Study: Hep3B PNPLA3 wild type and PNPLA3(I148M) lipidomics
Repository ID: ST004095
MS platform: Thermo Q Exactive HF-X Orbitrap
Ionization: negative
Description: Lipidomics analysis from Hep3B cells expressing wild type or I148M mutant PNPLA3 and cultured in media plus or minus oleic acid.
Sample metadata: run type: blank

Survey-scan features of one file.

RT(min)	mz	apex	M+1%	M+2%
9.75	229.937	1.2e4	-	-
9.75	718.857	9.6e3	-	-
9.75	504.937	9.3e3	-	-
9.75	858.574	8.0e3	-	-
9.77	1353.070	1.4e4	-	-
9.77	628.875	1.3e4	-	-
9.77	404.929	1.1e4	-	-
9.77	401.925	9.4e3	-	-
9.77	389.119	8.7e3	-	-
9.79	1363.038	2.3e4	-	-
9.79	640.842	1.1e4	-	-
9.79	216.981	1.1e4	-	-
9.79	455.154	8.7e3	-	-
9.79	253.145	8.4e3	-	-
9.80	212.882	1.2e4	-	-
9.80	248.887	9.9e3	-	-
9.80	436.949	9.3e3	-	-
9.82	534.888	1.7e4	-	-
9.82	246.093	1.3e4	-	-
9.82	224.999	8.5e3	-	-
9.83	758.589	1.4e4	-	-
9.83	204.041	1.1e4	-	-
9.85	608.893	1.2e4	-	-
9.85	712.840	1.2e4	-	-
9.85	482.466	1.1e4	-	-
9.86	313.165	1.3e4	-	-
9.86	333.939	1.1e4	-	-
9.86	511.473	1.0e4	-	-
9.86	634.893	9.2e3	-	-
9.86	897.036	8.6e3	-	-
9.86	213.077	8.5e3	-	-
9.88	306.919	1.2e4	-	-
9.88	333.096	7.1e3	-	-
9.89	356.924	9.8e3	-	-
9.89	759.593	8.3e3	-	-
9.91	441.395	1.1e4	-	-
9.91	270.860	9.7e3	-	-
9.91	207.066	6.6e3	-	-
9.92	394.892	1.3e4	-	-
9.92	803.080	8.7e3	-	-
9.94	207.931	1.4e4	-	-
9.94	506.982	1.1e4	-	-
9.94	699.607	9.0e3	-	-
9.95	299.259	1.5e4	-	-
9.95	414.889	1.2e4	-	-
9.95	335.891	1.1e4	-	-
9.95	817.567	9.1e3	-	-
9.97	530.311	9.8e3	-	-
9.98	468.451	1.5e4	-	-
9.98	257.939	1.1e4	-	-
9.98	780.831	8.6e3	-	-
10.00	283.192	1.7e4	-	-
10.00	355.159	1.0e4	-	-
10.00	204.957	7.6e3	-	-
10.00	280.945	7.5e3	-	-
10.01	333.096	9.5e3	-	-
10.01	368.890	8.1e3	-	-
10.01	203.092	7.7e3	-	-
10.03	315.116	1.5e4	-	-
10.03	672.861	1.3e4	-	-
10.03	294.982	1.1e4	-	-
10.03	835.043	1.1e4	-	-
10.03	437.400	1.1e4	-	-
10.03	499.157	1.0e4	-	-
10.03	442.894	9.4e3	-	-
10.03	245.139	9.0e3	-	-
10.03	227.129	8.8e3	-	-
10.03	724.873	8.7e3	-	-
10.04	560.887	1.4e4	-	-
10.04	242.906	1.1e4	-	-
10.04	566.905	1.1e4	-	-
10.04	773.643	1.0e4	-	-
10.07	801.082	1.3e4	-	-
10.07	257.140	1.1e4	-	-
10.07	829.590	8.3e3	-	-
10.09	412.388	1.2e4	-	-
10.09	399.185	1.2e4	-	-
10.09	216.981	1.1e4	-	-
10.10	504.937	1.4e4	-	-
10.10	833.046	1.0e4	-	-
10.12	472.917	1.2e4	-	-
10.12	424.912	1.1e4	-	-
10.12	402.985	8.0e3	-	-
10.14	530.867	1.6e4	-	-
10.17	816.607	1.5e4	-	-
10.17	269.861	1.2e4	-	-
10.17	271.192	1.2e4	-	-
10.17	572.925	6.7e3	-	-
10.18	302.832	1.4e4	-	-
10.18	511.473	1.2e4	-	-
10.18	215.005	9.8e3	-	-
10.18	271.155	9.5e3	-	-
10.18	374.907	8.8e3	-	-
10.20	367.907	1.3e4	-	-
10.20	204.041	1.2e4	-	-
10.20	469.427	9.9e3	-	-
10.20	330.036	9.9e3	-	-
10.20	213.077	9.0e3	-	-
10.21	462.880	1.6e4	-	-
10.21	355.159	1.4e4	-	-
